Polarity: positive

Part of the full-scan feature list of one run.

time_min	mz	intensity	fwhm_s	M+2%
13.03	140.952	1.2e1	4	-
13.03	138.974	1.1e1	4	-
13.03	124.964	9.9e0	10	-
13.05	186.975	3.0e1	9	-
13.05	531.409	1.4e1	3	-
13.07	340.370	2.1e1	6	-
13.07	364.344	1.4e1	5	-
13.07	313.908	1.2e1	4	-
13.08	158.009	1.4e1	4	-
13.10	143.966	4.6e1	12	-
13.11	100.012	1.8e1	12	-
13.11	117.965	1.6e1	5	-
13.11	138.978	1.1e1	5	-
13.12	243.892	2.9e1	10	-
13.12	385.300	1.7e1	6	-
13.12	113.017	3.2e1	34	-
13.12	364.336	1.2e1	3	-
13.12	571.486	9.1e0	6	-
13.13	182.967	3.0e1	7	-
13.14	165.988	2.1e1	5	-
13.14	101.010	1.2e1	5	-
13.16	141.963	3.2e1	9	-
13.16	223.992	1.8e1	6	-
13.17	353.277	1.6e1	4	-
13.17	125.970	1.2e1	11	-
13.18	143.966	4.8e1	11	-
13.18	128.956	1.9e1	10	-
13.18	101.509	9.1e0	4	-
13.20	186.973	3.5e1	3	-
13.21	531.398	1.0e1	7	-
13.22	144.987	1.2e1	10	-
13.23	158.969	3.0e1	4	-
13.23	241.892	2.3e1	10	-
13.25	165.992	2.1e1	8	-
13.25	145.957	2.1e1	4	-
13.29	337.282	3.9e1	7	-
13.29	156.996	1.0e1	8	-
13.30	143.963	5.2e1	6	-
13.30	141.001	2.9e1	6	-
13.32	101.074	2.1e1	20	-
13.32	223.997	2.0e1	5	-
13.32	142.996	1.9e1	6	-
13.33	184.988	5.4e1	4	-
13.33	100.013	1.9e1	15	-
13.33	417.246	1.3e1	7	-
13.34	182.968	3.0e1	3	-
13.34	141.988	2.6e1	6	-
13.34	337.276	2.8e1	6	-
13.34	144.983	1.2e1	8	-
13.34	385.304	1.0e1	4	-
13.35	141.962	3.0e1	4	-
13.36	154.973	1.6e1	7	-
13.36	142.992	1.2e1	6	-
13.37	114.015	1.1e1	4	-
13.38	186.982	3.4e1	4	-
13.38	128.956	1.2e1	9	-
13.39	184.992	4.9e1	10	-
13.39	114.017	1.4e1	5	-
13.39	526.436	1.1e1	4	-
13.40	144.989	1.4e1	7	-
13.42	156.995	1.6e1	5	-
13.43	182.965	2.9e1	10	-
13.43	113.969	2.0e1	13	-
13.44	337.280	2.3e1	7	-
13.45	138.979	1.1e1	4	-
13.45	241.889	2.7e1	8	-
13.45	178.997	9.1e0	11	-
13.48	245.893	1.5e1	3	-
13.49	143.964	5.0e1	19	-
13.49	138.974	1.1e1	5	-
13.49	100.959	1.1e1	3	-
13.50	125.970	1.0e1	5	-
13.51	101.509	1.4e1	6	-
13.51	101.010	1.0e1	6	-
13.52	117.963	1.4e1	16	-
13.53	140.959	1.4e1	4	-
13.53	313.267	9.7e0	4	-
13.54	158.968	3.4e1	7	-
13.54	256.919	1.1e1	7	-
13.55	167.992	9.1e0	4	-
13.56	243.890	3.6e1	23	-
13.56	115.970	2.4e1	6	-
13.56	165.996	1.7e1	7	-
13.56	313.915	1.3e1	5	-
13.57	100.012	1.5e1	5	-
13.59	186.981	3.1e1	12	-
13.59	142.996	1.5e1	10	-
13.59	102.508	9.1e0	5	-
13.60	128.958	1.1e1	6	-
13.60	137.969	1.0e1	5	-
13.61	466.277	4.1e1	8	-
13.61	304.982	2.8e1	9	-
13.61	399.327	1.1e1	4	-
13.62	484.282	1.9e1	6	-
13.62	271.095	2.2e1	3	-
13.62	101.074	1.6e1	4	-
13.63	302.981	4.9e1	7	-
13.63	965.550	2.7e1	9	-
13.63	113.964	1.9e1	4	-
13.64	223.996	2.2e1	4	-
13.66	578.193	1.7e1	5	-
13.67	290.612	3.2e1	10	-
13.67	536.189	2.0e1	8	-
13.67	113.969	1.9e1	4	-
13.67	291.615	1.5e1	3	-
13.67	1021.464	1.1e1	7	-
13.67	448.260	3.0e1	9	-
13.67	313.264	1.6e1	5	-
13.69	101.509	1.1e1	9	-
13.69	511.227	1.0e1	6	-
13.70	186.986	3.5e1	14	-
13.70	543.191	9.1e0	5	-
13.71	128.956	9.1e0	6	-
13.73	614.483	1.0e1	5	-
13.73	482.415	9.1e0	3	-
13.73	156.998	1.1e1	16	-
13.74	114.014	1.2e1	6	-
13.75	834.622	1.7e1	7	-
13.75	422.391	1.0e1	3	-
13.76	112.520	3.9e1	35	-
13.76	144.985	1.2e1	2	-
13.77	141.962	2.4e1	4	-
13.77	377.333	1.0e1	5	-
13.78	113.017	3.9e1	45	-
13.78	337.275	1.9e1	4	-
13.78	834.643	1.6e1	4	-
13.78	448.265	9.6e0	4	-
13.79	143.966	4.9e1	3	-
13.79	145.959	2.2e1	28	-
13.79	113.969	1.7e1	4	-
13.80	243.888	4.4e1	10	-
13.80	223.996	2.1e1	6	-
13.80	524.383	1.9e1	4	-
13.80	751.543	9.1e0	3	-
13.81	110.021	2.4e1	14	-
13.81	241.890	2.2e1	8	-
13.81	746.560	1.2e1	10	-
13.81	505.267	1.2e1	3	-
13.82	790.597	1.7e1	10	-
13.82	144.991	1.0e1	3	-
13.82	473.339	9.1e0	5	-
13.83	165.995	1.6e1	7	-
13.83	101.010	1.1e1	10	-
13.83	313.910	1.0e1	6	-
13.83	142.995	1.9e1	6	-
13.83	117.968	1.4e1	5	-
13.83	156.996	9.1e0	5	-
13.84	452.410	1.3e1	7	-
13.85	100.013	1.8e1	18	-
13.86	158.969	2.0e1	9	-
13.86	138.980	1.3e1	5	-
13.87	364.346	9.1e0	3	-
13.88	100.962	1.1e1	4	-
13.88	182.196	9.1e0	5	-
13.89	243.891	5.0e1	11	-
13.89	145.955	2.6e1	5	-
13.89	614.499	1.0e1	4	-
13.89	117.962	1.5e1	9	-
13.91	165.990	1.7e1	7	-
13.92	113.967	2.0e1	22	-
13.93	142.989	2.7e1	5	-
13.94	141.985	4.4e1	8	-
13.94	114.018	1.8e1	7	-
13.94	144.987	1.2e1	4	-
13.94	101.014	9.1e0	6	-
13.96	110.020	2.6e1	6	-
13.98	115.969	2.7e1	4	-
13.98	284.917	2.0e1	4	-
14.00	101.014	9.1e0	6	-
14.00	138.979	1.1e1	4	-
14.01	223.995	2.4e1	9	-
14.01	141.961	2.1e1	9	-
14.01	165.994	2.0e1	5	-
14.04	790.597	2.2e1	6	-
14.04	531.390	1.1e1	6	-
14.05	284.918	1.8e1	4	-
14.06	186.985	2.9e1	7	-
14.07	145.959	3.0e1	14	-
14.07	443.337	1.8e1	8	-
14.08	263.238	1.9e1	3	-
14.08	156.993	1.1e1	6	-
14.09	245.887	2.5e1	4	-
14.09	141.966	2.2e1	6	-
14.09	101.509	1.3e1	7	-
14.10	141.987	4.5e1	8	-
14.10	284.920	2.3e1	3	-
14.10	101.073	2.1e1	12	-
14.11	747.582	1.0e1	3	-
14.11	100.965	9.1e0	3	-
14.12	110.022	1.8e1	8	-
14.12	158.968	1.7e1	5	-
14.13	746.577	2.1e1	6	-
14.13	526.429	1.2e1	10	-
14.13	580.586	9.7e0	6	-
14.14	100.014	1.9e1	12	-
14.15	117.967	1.2e1	6	-
14.15	378.361	1.1e1	5	-
14.16	178.994	9.1e0	4	-
14.17	241.890	1.9e1	12	-
14.17	659.519	1.3e1	5	-
